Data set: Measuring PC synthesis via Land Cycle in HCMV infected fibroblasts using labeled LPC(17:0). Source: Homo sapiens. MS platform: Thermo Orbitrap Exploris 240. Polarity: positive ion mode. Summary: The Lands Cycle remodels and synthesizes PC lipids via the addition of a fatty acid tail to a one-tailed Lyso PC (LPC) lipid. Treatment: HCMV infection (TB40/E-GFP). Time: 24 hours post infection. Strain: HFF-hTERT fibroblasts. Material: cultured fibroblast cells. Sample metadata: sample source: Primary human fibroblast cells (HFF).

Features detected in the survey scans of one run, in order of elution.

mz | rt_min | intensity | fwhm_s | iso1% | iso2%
914.8525 | 13.18 | 8.0e4 | 7 | 70 | -
703.6359 | 13.19 | 1.9e5 | 5 | 58 | -
782.7742 | 13.19 | 1.0e5 | 4 | 56 | -
1092.9886 | 13.19 | 6.2e4 | 8 | 103 | -
774.6002 | 13.19 | 5.5e4 | 14 | - | -
698.6802 | 13.19 | 5.5e4 | 4 | - | -
994.8575 | 13.21 | 3.5e5 | 6 | 82 | -
1457.2714 | 13.21 | 8.6e4 | 17 | - | -
999.8125 | 13.21 | 6.8e4 | 4 | 75 | -
864.8367 | 13.22 | 4.4e5 | 6 | 54 | 20
948.9304 | 13.22 | 3.5e5 | 6 | 80 | 24
1078.9520 | 13.22 | 2.2e5 | 6 | 61 | 32
869.7920 | 13.22 | 2.1e5 | 6 | 75 | 21
963.8341 | 13.22 | 1.4e5 | 10 | 69 | 27
1008.8944 | 13.22 | 9.8e4 | 10 | 87 | -
925.8939 | 13.22 | 6.3e4 | 3 | - | -
958.8788 | 13.23 | 5.8e5 | 13 | 70 | -
1004.9568 | 13.23 | 5.5e5 | 7 | 73 | 25
925.8180 | 13.23 | 2.1e5 | 7 | 77 | 25
1373.1782 | 13.23 | 1.9e5 | 22 | - | -
894.8263 | 13.23 | 1.5e5 | 5 | 58 | -
935.9175 | 13.23 | 7.2e4 | 7 | - | -
978.9199 | 13.23 | 6.4e4 | 4 | - | -
906.8830 | 13.23 | 6.0e4 | 3 | - | -
1042.9726 | 13.25 | 2.8e5 | 12 | 78 | 29
794.7741 | 13.25 | 1.7e5 | 4 | 66 | -
766.7427 | 13.25 | 1.4e5 | 6 | 48 | -
745.6254 | 13.25 | 1.2e5 | 5 | 74 | -
1055.2964 | 13.25 | 9.3e4 | 6 | 123 | -
762.7120 | 13.25 | 7.4e4 | 4 | - | -
847.8090 | 13.25 | 5.8e4 | 5 | - | -
1458.2750 | 13.26 | 7.3e4 | 18 | - | -
944.8420 | 13.26 | 6.7e4 | 6 | - | -
1056.7944 | 13.26 | 6.6e4 | 5 | - | -
1374.1814 | 13.27 | 1.7e5 | 21 | - | -
996.8941 | 13.27 | 7.9e4 | 10 | 76 | -
800.7273 | 13.27 | 6.3e4 | 4 | - | -
1378.1337 | 13.27 | 6.0e4 | 21 | - | -
951.8338 | 13.29 | 1.1e5 | 7 | 70 | -
902.8514 | 13.29 | 6.8e4 | 3 | - | -
